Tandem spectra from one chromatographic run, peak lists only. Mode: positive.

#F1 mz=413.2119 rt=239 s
413.2152: 999
411.2766: 88
411.2085: 173
397.2251: 122
395.2436: 94
375.1943: 83
361.2814: 90
360.8616: 87
358.2049: 81
245.1404: 120
165.1013: 93
153.0856: 87
151.1161: 91
141.0870: 82

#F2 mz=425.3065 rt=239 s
423.7608: 389
423.2313: 999
423.2032: 538
376.1313: 425
346.2712: 466
291.2238: 584
279.1472: 389
269.1595: 471
239.1245: 538
230.1274: 420
183.0717: 384
175.1322: 938
117.0912: 938
87.0449: 400

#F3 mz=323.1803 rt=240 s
323.1812: 999
321.2042: 150
321.1628: 157
313.1400: 112
307.1495: 179
305.1690: 108
265.1377: 108
227.0672: 123
225.0921: 112
215.0894: 105
209.1392: 108
179.0706: 117
153.0917: 130
145.0632: 121

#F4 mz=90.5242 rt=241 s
89.0205: 515
88.1046: 48
88.0216: 999
87.9795: 401
87.8787: 353
79.0153: 759
78.9301: 311

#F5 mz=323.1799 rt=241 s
323.1828: 999
321.1688: 280
307.1495: 146
306.2259: 165
305.1756: 165
294.0995: 172
289.0969: 174
270.1137: 141
250.0885: 181
237.1453: 165
196.1224: 163
115.0353: 158
114.0852: 155
101.0537: 177

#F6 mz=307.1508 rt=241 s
307.1520: 999
287.1341: 143
277.1390: 160
263.0914: 138
227.1511: 140
210.0722: 154
209.1625: 143
182.0740: 160
164.0357: 167
163.1219: 165
162.0687: 138
149.1005: 165
128.1050: 149
119.0465: 140

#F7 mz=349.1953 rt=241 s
349.1995: 999
347.1844: 292
322.2452: 86
319.1089: 74
305.0950: 83
297.2342: 74
287.0988: 81
274.1520: 72
251.1597: 81
239.0678: 98
231.0885: 85
155.1065: 72
150.0595: 75
149.0640: 74

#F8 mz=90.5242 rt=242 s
88.5199: 187
88.2747: 48
88.0214: 999
79.0159: 267

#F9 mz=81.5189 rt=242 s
79.5236: 999
79.0168: 928

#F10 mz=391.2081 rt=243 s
391.2090: 999
389.1952: 238
373.2122: 221
372.2621: 119
354.2665: 155
353.1864: 128
346.1156: 132
334.6525: 134
315.1466: 134
309.1759: 128
245.1404: 146
205.1272: 126
162.0438: 119
99.1164: 119

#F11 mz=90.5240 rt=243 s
88.0220: 999
79.0771: 138
79.0174: 186

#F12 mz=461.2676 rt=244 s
461.2708: 999
459.2475: 108
459.1602: 85
403.2062: 96
390.2539: 202
389.2468: 345
287.1683: 87
261.1106: 179
213.1646: 73
183.1374: 81
171.0938: 71
133.0951: 96
128.1074: 72
114.0897: 71

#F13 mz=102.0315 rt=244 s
100.0309: 466
97.0264: 305
92.1002: 68
91.0272: 390
89.1108: 119
88.9493: 186
88.1048: 51
88.0228: 969
79.0161: 999

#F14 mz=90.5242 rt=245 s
88.5818: 125
88.0223: 999
86.8520: 130
80.2834: 151
79.0140: 650

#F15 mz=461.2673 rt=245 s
461.2697: 999
459.2553: 286
445.3041: 222
389.2524: 790
345.1664: 360
342.1842: 225
294.1888: 225
292.1238: 215
285.1350: 387
265.1361: 350
262.1147: 293
261.1133: 269
189.0634: 249
158.1055: 262

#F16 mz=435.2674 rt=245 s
435.2704: 999
433.2455: 289
426.2274: 132
425.1844: 142
417.2592: 191
412.2343: 122
291.1890: 227
288.2386: 126
243.0854: 151
225.1104: 149
181.1249: 120
167.0783: 126
165.0930: 170
114.0897: 128

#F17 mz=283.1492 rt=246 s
283.1525: 999
273.1746: 86
269.1272: 119
267.2206: 81
265.0874: 107
262.0952: 82
232.1338: 79
185.1567: 81
173.1234: 90
162.0411: 102
157.0985: 86
151.0708: 81
137.0984: 84
95.0843: 97

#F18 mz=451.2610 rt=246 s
451.2673: 999
449.2532: 579
448.2655: 174
435.8089: 122
433.2583: 225
399.1105: 111
390.2342: 117
309.1679: 155
251.1349: 134
211.1007: 122
209.0757: 111
206.0849: 134
151.1099: 112
129.0688: 109

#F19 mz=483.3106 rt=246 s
483.3128: 315
481.2815: 170
481.2709: 141
481.2538: 131
481.2020: 182
474.0908: 118
424.7123: 158
291.1814: 180
233.1392: 219
175.0964: 286
133.0855: 180
117.0542: 999
89.0576: 225
80.0517: 112

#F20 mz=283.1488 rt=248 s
283.1522: 999
275.1319: 207
267.1717: 231
267.1489: 190
263.0756: 190
261.1262: 216
249.1491: 397
231.1382: 298
221.1537: 371
189.0359: 207
188.0876: 199
160.7995: 190
119.0857: 199
107.0895: 190

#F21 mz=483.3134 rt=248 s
481.2769: 158
450.3493: 76
449.2772: 76
439.2397: 75
437.2371: 80
388.2002: 78
370.1037: 79
261.1124: 186
233.1346: 150
209.1130: 138
175.0966: 86
168.1073: 87
125.0955: 83
117.0529: 999

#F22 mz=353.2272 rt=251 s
353.2301: 999
351.2173: 79
351.1752: 101
333.1978: 30
332.3083: 39
329.1631: 32
326.1298: 30
284.1339: 33
270.1058: 30
235.1971: 33
229.0750: 30
125.0931: 34
119.0830: 31
101.0597: 32

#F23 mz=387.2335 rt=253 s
387.2372: 999
385.2451: 491
385.2178: 324
378.7450: 254
371.1570: 428
355.1116: 282
298.1580: 240
251.0368: 226
249.0887: 230
222.1101: 230
189.1166: 251
153.0856: 390
149.8987: 265
107.0832: 237

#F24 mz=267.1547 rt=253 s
267.1580: 999
249.1861: 301
240.1646: 209
233.1595: 340
211.0918: 205
207.0941: 227
189.1342: 276
183.1498: 202
177.1211: 213
161.1503: 213
152.9133: 230
121.1031: 202
111.1306: 283
111.1160: 220

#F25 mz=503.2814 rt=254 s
503.2827: 999
501.2723: 89
501.1264: 94
500.2798: 117
479.8188: 96
469.2293: 95
445.2799: 157
391.1982: 110
227.1314: 176
203.0984: 101
199.1020: 86
189.0904: 119
177.1156: 99
102.0646: 90

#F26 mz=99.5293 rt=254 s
97.0115: 999
88.0244: 983
80.9910: 660
79.0168: 758

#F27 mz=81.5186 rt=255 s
79.0161: 999

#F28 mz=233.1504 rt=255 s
233.1508: 999
225.0952: 218
221.1088: 194
210.9444: 194
210.0838: 198
209.0927: 198
202.1062: 368
191.0936: 365
183.0690: 194
165.0902: 191
160.9887: 225
159.1129: 218
158.0827: 228
93.0729: 276

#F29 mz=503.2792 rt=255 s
503.2809: 999
501.2699: 622
487.7993: 347
487.2454: 341
479.2742: 305
404.2396: 288
387.2179: 288
341.2382: 282
245.1342: 337
215.1432: 256
205.8647: 298
205.1030: 252
201.1305: 318
177.1199: 334

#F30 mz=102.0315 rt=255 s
100.0320: 150
97.0266: 601
91.0252: 241
88.0223: 999
84.9703: 126
84.9556: 192
82.0170: 234
80.0299: 224
79.0381: 56
79.0186: 234
78.9814: 189

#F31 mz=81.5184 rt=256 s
81.5221: 999
79.0152: 712

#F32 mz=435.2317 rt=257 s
433.3358: 191
433.2577: 999
419.2431: 182
417.2236: 324
401.2362: 200
378.3077: 188
378.1955: 188
358.1674: 180
336.1836: 180
296.9634: 194
256.1395: 177
211.1497: 194
195.1344: 180
145.1057: 220

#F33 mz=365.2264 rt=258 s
365.2291: 999
363.6721: 160
363.2433: 145
349.1806: 145
348.2238: 227
319.1925: 168
305.0844: 175
276.2318: 150
237.1513: 180
167.0684: 311
159.0776: 239
157.1025: 165
119.0855: 153
117.0570: 143

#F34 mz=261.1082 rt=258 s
261.1106: 999
240.1120: 97
220.0976: 108
218.0708: 97
209.1558: 97
206.1188: 99
200.9258: 113
184.0990: 108
163.0837: 123
151.0705: 97
135.0837: 113
110.0694: 96
99.0727: 121
82.0253: 107

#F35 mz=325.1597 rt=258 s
325.1607: 999
323.1740: 174
312.1011: 106
309.2066: 141
269.0777: 113
235.1999: 148
235.1131: 121
223.0650: 115
217.0991: 123
194.9868: 115
143.1034: 103
125.0956: 110
118.0691: 103
95.0843: 105

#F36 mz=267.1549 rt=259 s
267.1545: 999
257.1020: 149
249.1830: 163
243.1344: 166
235.1114: 169
232.1909: 174
222.1613: 169
203.1437: 210
180.0493: 196
174.0539: 163
166.0376: 191
145.0528: 213
124.0800: 194
113.0607: 160

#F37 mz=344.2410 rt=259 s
326.2303: 999
325.1777: 323
308.2263: 318
251.1939: 527
242.0805: 393
238.0901: 368
237.0869: 348
204.8663: 428
174.0828: 358
167.1370: 313
166.0607: 318
151.1121: 308
109.1006: 313
105.0314: 517

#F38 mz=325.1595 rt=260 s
325.1610: 999
294.1506: 457
274.1486: 450
251.1344: 392
249.1545: 438
246.1103: 392
245.2119: 431
219.0625: 379
206.0645: 418
163.1041: 398
137.0571: 464
117.0915: 457
98.0631: 379
93.0671: 561

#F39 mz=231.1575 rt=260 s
231.1597: 999
219.1037: 127
218.0709: 131
214.1475: 113
211.9021: 127
201.1030: 111
198.1371: 111
197.0851: 151
190.0906: 141
173.0157: 123
167.1449: 117
166.1351: 175
95.0863: 127
83.0831: 143

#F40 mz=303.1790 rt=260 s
285.1759: 556
273.0951: 669
268.1709: 565
256.0914: 575
251.1313: 547
189.1122: 594
187.0760: 659
163.1142: 575
158.9848: 565
145.0456: 650
144.0239: 631
130.0540: 603
129.0524: 556
101.0557: 999

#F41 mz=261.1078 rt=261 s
261.1082: 999
259.1261: 175
253.1000: 235
251.0949: 181
250.1073: 188
249.1011: 216
245.1496: 204
241.1030: 188
230.1050: 465
229.0718: 200
210.1125: 191
174.9321: 194
162.0839: 204
154.0869: 204

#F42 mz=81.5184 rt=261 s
80.0160: 511
79.0149: 999
78.9938: 378

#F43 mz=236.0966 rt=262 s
236.0969: 783
227.0511: 708
210.0694: 272
209.0516: 999
205.0745: 281
201.0417: 286
183.1202: 295
153.0955: 286
128.0487: 286
126.1013: 502
125.0938: 544
95.0844: 380
93.0691: 338
83.0848: 300

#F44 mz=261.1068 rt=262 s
261.1102: 999
244.1878: 121
241.1118: 121
238.0995: 134
208.1842: 131
207.1689: 136
206.0989: 131
203.0616: 129
200.0974: 144
179.0840: 127
174.9901: 123
139.0073: 118
131.0866: 140
109.0944: 134

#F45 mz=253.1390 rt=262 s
253.1372: 999
239.0617: 429
235.1772: 329
206.1246: 370
206.0818: 376
189.1151: 370
166.9494: 329
163.1347: 341
161.1301: 359
145.0122: 370
136.0060: 370
120.0933: 405
119.0813: 335
85.0657: 335

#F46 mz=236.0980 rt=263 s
236.0992: 999
227.0585: 333
226.1147: 81
221.0468: 84
210.1244: 85
206.0991: 83
179.0508: 81
169.0649: 85
159.1205: 78
125.0910: 78
107.0853: 118
97.0996: 91
91.0533: 86
84.0136: 95

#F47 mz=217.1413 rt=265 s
217.1426: 999
208.0840: 200
199.1336: 304
190.1924: 200
178.0894: 177
176.0766: 177
174.0674: 180
173.0553: 205
131.0002: 172
126.1037: 200
125.0931: 231
107.0867: 186
97.9903: 177
86.9763: 169

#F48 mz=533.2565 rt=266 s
531.2525: 522
515.2487: 383
497.2308: 280
387.1994: 999
370.1899: 386
369.1902: 552
360.1660: 280
359.1696: 730
231.1204: 377
227.1270: 300
213.1101: 891
185.0806: 289
157.0857: 377
111.0780: 275

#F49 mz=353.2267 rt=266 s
353.2285: 999
351.2129: 603
351.1565: 99
343.7572: 104
332.6601: 100
302.1679: 97
261.0808: 102
223.1018: 102
194.1207: 102
187.1468: 105
165.1617: 100
158.0951: 112
109.0258: 97
83.0820: 108

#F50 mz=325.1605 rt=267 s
325.1602: 999
323.1670: 268
289.1370: 168
267.1092: 168
247.1759: 153
230.1029: 168
223.1045: 247
221.1143: 217
219.0887: 155
195.1014: 166
135.0799: 155
131.0864: 166
99.0845: 242
95.0890: 155

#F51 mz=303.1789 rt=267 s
285.1754: 868
284.2212: 874
279.1301: 440
274.1450: 486
249.0820: 414
207.1084: 421
199.0146: 421
185.1128: 414
181.1189: 414
181.0707: 401
171.1349: 717
153.1281: 999
150.1373: 401
115.0371: 651

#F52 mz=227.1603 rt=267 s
227.1622: 999
224.1194: 157
211.1360: 150
204.0886: 164
194.1023: 193
187.1275: 190
184.0529: 164
151.0508: 155
127.1200: 147
125.0929: 157
109.1005: 193
107.0871: 150
95.0823: 155
83.0946: 159

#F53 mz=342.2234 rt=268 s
342.2232: 949
325.2190: 346
324.2128: 999
295.1068: 360
268.1895: 674
249.1892: 453
230.1330: 250
221.1557: 278
193.1632: 421
189.1089: 321
135.1169: 239
125.0946: 425
119.0789: 239
97.0969: 368

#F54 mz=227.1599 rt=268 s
227.1596: 999
212.1253: 344
211.1608: 504
211.1368: 344
203.1078: 708
193.1238: 427
187.1219: 310
185.0752: 417
168.9974: 310
143.9584: 529
122.0313: 344
109.0992: 480
107.0830: 330
95.0883: 315

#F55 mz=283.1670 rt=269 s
265.1562: 334
248.1754: 276
247.1401: 289
243.2357: 297
240.1121: 268
239.1016: 272
189.1342: 389
184.0775: 309
174.0278: 380
164.0918: 276
125.0901: 272
109.1069: 284
109.0674: 293
107.0475: 999

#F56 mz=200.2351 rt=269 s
200.2355: 999
196.9650: 98
195.0758: 173
191.2256: 170
185.0075: 194
184.2017: 161
173.0001: 86
168.0750: 206
158.9622: 69
135.0757: 179
127.1449: 209
123.0094: 194
97.0997: 143
95.0863: 188

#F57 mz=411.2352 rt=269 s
411.2302: 999
393.1287: 191
382.7216: 191
379.1479: 200
375.1977: 219
363.7140: 197
325.0631: 197
317.1672: 200
299.1554: 225
275.1349: 207
127.0753: 216
119.0899: 231
118.0692: 204
117.0549: 207

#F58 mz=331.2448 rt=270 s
329.2075: 434
319.9416: 360
314.2006: 371
295.2228: 999
293.2064: 599
287.1950: 360
223.1853: 428
211.1322: 811
191.0909: 388
185.1210: 348
173.1174: 354
172.0748: 400
157.1234: 348
149.0593: 394

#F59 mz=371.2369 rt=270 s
371.2399: 999
355.0630: 48
343.0827: 96
341.0655: 62
340.0901: 53
339.0927: 48
329.1964: 62
329.0991: 57
327.0861: 57
229.1496: 55
177.1398: 47
137.8202: 52
129.0574: 61
109.1019: 78

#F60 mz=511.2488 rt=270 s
511.2489: 999
509.2907: 98
441.2056: 143
435.0984: 98
416.1343: 98
365.0896: 101
323.1623: 104
301.1658: 88
247.1248: 89
239.0648: 101
192.0578: 89
187.1007: 101
153.0891: 128
135.0446: 92

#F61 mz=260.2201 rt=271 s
260.2216: 999
251.0811: 274
247.0294: 259
243.1037: 237
230.1034: 266
216.1283: 233
205.1173: 248
199.1645: 496
199.0853: 237
166.0968: 248
165.0059: 222
151.0805: 278
125.1065: 252
106.0852: 392

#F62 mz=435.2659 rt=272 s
435.2707: 999
433.2570: 369
433.2203: 197
417.2403: 128
416.2421: 131
415.2289: 156
397.2354: 153
245.1415: 187
228.1391: 112
227.1306: 136
214.1330: 112
208.0894: 123
187.0434: 121
177.1132: 107

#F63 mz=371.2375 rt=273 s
371.2411: 999
369.1834: 160
358.1012: 75
357.0983: 47
354.1556: 57
343.0797: 75
243.1251: 59
235.1663: 47
197.1214: 74
167.0657: 50
161.9445: 47
155.1098: 53
135.1161: 60
107.0893: 47

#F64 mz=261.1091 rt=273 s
254.1522: 592
253.1411: 582
250.1104: 660
241.1184: 999
216.0945: 776
213.9407: 601
212.1078: 631
201.1036: 572
198.1118: 660
189.0920: 572
150.0984: 562
111.0802: 562
109.0943: 582
97.0624: 650

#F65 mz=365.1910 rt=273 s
365.1964: 999
363.1976: 358
356.1359: 240
347.1814: 302
346.2043: 240
325.1113: 299
280.1854: 232
277.1223: 240
263.1720: 236
259.1132: 232
178.0918: 240
161.0946: 391
107.0893: 232
105.0682: 229

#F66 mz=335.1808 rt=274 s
335.1821: 999
314.1191: 133
301.1862: 140
301.1551: 131
273.1661: 131
247.1198: 138
242.1176: 146
234.0841: 146
219.1361: 125
216.1969: 122
189.1259: 157
181.0655: 140
144.1123: 125
120.0802: 142

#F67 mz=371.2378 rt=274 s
371.2391: 999
360.0830: 104
358.1143: 111
355.2314: 101
343.0813: 106
311.0964: 96
298.1509: 104
213.0741: 103
202.1464: 96
184.1071: 98
172.0798: 106
162.0965: 96
127.0739: 93
107.0860: 119

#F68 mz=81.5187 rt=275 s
79.5182: 999
79.0145: 725
78.7799: 301

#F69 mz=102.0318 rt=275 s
100.0309: 85
97.0282: 223
91.0259: 77
90.8987: 80
89.0261: 45
88.0223: 951
87.9888: 81
84.9592: 71
82.0259: 93
79.0160: 999
78.9831: 93

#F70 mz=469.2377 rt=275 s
469.2405: 999
467.2598: 248
467.2287: 157
451.2148: 70
328.7260: 72
302.6801: 77
281.2158: 70
281.1342: 111
281.1024: 68
267.1559: 108
223.1137: 69
165.1336: 75
155.1015: 72
131.0751: 111

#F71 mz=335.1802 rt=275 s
335.1812: 999
333.1967: 151
313.1360: 83
299.1211: 85
293.2368: 86
271.1616: 82
251.1693: 79
237.1270: 86
153.0931: 83
138.1498: 110
137.0649: 109
125.0932: 82
114.0938: 90
109.0633: 94

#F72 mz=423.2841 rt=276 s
423.2883: 435
421.2953: 63
421.2475: 47
421.2300: 70
278.1838: 41
241.2333: 229
240.2316: 999
149.1006: 59
125.0976: 41

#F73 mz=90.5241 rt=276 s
90.5262: 220
88.0991: 122
88.0220: 999
81.5221: 169
80.4010: 181
79.0168: 500
78.6351: 134

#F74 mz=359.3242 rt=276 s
359.3266: 511
355.1065: 93
338.1021: 59
337.0963: 165
319.0891: 71
300.2857: 65
256.2280: 111
247.1223: 82
241.2335: 166
240.2308: 999
211.0980: 83
209.1272: 70
160.0979: 58
123.1221: 63

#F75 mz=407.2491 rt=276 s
405.2591: 269
405.2171: 300
391.3118: 180
376.0851: 180
373.1075: 172
355.1057: 343
337.1074: 172
252.1165: 180
217.1492: 183
178.1212: 195
155.1388: 175
140.0558: 175
139.0479: 999
101.0638: 177

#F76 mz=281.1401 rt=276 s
271.1550: 326
258.1277: 252
248.1160: 326
238.0995: 248
229.1744: 252
225.0975: 248
221.1650: 243
211.0757: 495
204.1038: 282
203.1411: 243
157.0660: 304
155.1402: 999
108.0513: 287
95.0631: 308

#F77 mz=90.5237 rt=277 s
89.0221: 403
88.9980: 482
88.0208: 857
79.0177: 999

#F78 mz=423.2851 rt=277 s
423.2864: 501
421.2136: 327
407.2101: 131
387.1771: 181
355.2166: 129
311.1949: 156
299.1348: 135
240.2308: 999
230.1154: 129
217.1756: 135
197.0741: 148
117.0916: 137
109.1040: 202
109.0632: 129

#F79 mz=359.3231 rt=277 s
359.3258: 406
347.6763: 79
340.1618: 75
337.0998: 81
332.1379: 72
325.2054: 98
268.2232: 81
241.2366: 167
240.2327: 999
227.0522: 101
184.1801: 73
171.0986: 89
160.0943: 104
147.0710: 73

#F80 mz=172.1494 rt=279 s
172.1494: 999
169.0879: 91
156.1592: 77
155.1159: 102
150.0132: 129
142.1206: 192
132.0015: 80
129.0957: 94
128.1071: 150
122.0914: 185
112.0725: 132
108.0781: 101
107.0831: 79
104.0689: 87

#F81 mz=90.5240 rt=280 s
90.5236: 456
88.2990: 159
88.1943: 123
88.1289: 253
88.0213: 984
86.0302: 253
80.5420: 138
79.0161: 999

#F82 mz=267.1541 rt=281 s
267.1555: 999
257.1212: 150
245.0654: 146
197.0990: 168
186.1353: 126
165.1262: 128
153.0904: 130
139.0072: 130
135.0791: 126
125.0952: 135
120.0954: 119
119.0855: 130
113.0903: 122
109.1047: 119

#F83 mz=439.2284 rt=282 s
439.2310: 999
437.2480: 294
437.1760: 84
357.1959: 108
346.6896: 95
335.1509: 84
323.1460: 120
297.2443: 84
292.1877: 84
283.1683: 95
267.1186: 86
255.1527: 86
234.0993: 89
83.0475: 95

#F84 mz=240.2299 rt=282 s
240.2305: 999
229.1201: 155
227.1109: 160
223.1375: 138
218.0710: 131
203.1438: 162
183.0905: 143
181.1567: 124
177.1661: 141
163.0727: 246
136.1198: 152
124.0779: 129
109.1036: 145
95.0844: 166

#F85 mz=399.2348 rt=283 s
399.2343: 999
397.2094: 470
383.2473: 666
381.2407: 442
363.1499: 377
316.1578: 382
231.1732: 388
227.1338: 742
221.1560: 366
211.1285: 366
189.1095: 530
149.0932: 404
125.1052: 420
109.1048: 371

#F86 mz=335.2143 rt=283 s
335.2148: 999
299.1987: 231
295.1233: 327
291.2191: 315
290.2078: 474
263.7277: 252
247.1136: 239
239.0954: 248
233.0683: 248
227.0641: 239
167.0805: 277
149.0130: 252
145.0577: 231
117.0657: 252

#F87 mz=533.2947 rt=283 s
533.2941: 999
531.3559: 200
531.2598: 95
531.2527: 125
530.3490: 153
517.2280: 99
515.3197: 111
373.1957: 98
325.1651: 103
231.1399: 93
199.1076: 98
181.0442: 156
171.0996: 107
135.1162: 142

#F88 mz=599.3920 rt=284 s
597.3492: 594
597.2801: 477
543.3680: 405
375.0864: 283
348.6825: 288
346.6637: 292
291.1857: 625
265.1776: 283
233.1387: 463
217.0787: 279
215.1447: 279
153.0897: 441
117.0539: 999
101.0925: 292

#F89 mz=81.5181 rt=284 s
79.0185: 605
78.6245: 288
75.0087: 999

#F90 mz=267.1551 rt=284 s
267.1532: 999
263.0945: 297
258.1147: 313
249.1380: 319
249.1137: 297
220.2276: 302
214.0834: 362
214.0397: 340
211.1929: 297
165.0901: 281
135.0814: 416
131.0820: 400
125.0597: 308
109.0983: 313

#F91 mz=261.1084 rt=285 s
257.0765: 919
252.0531: 746
240.1243: 892
239.1262: 839
228.0849: 826
227.1300: 693
227.0910: 799
224.0243: 853
224.0005: 999
221.1086: 879
192.0879: 732
181.1593: 693
149.0057: 839
131.0842: 719

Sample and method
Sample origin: Homo sapiens
Acquired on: maXis
Time: 4 months after first collection (Time2)
Material: hand skin swab
Extract: ethanol-water (1:1)
Method: maXis Impact, ESI positive
Data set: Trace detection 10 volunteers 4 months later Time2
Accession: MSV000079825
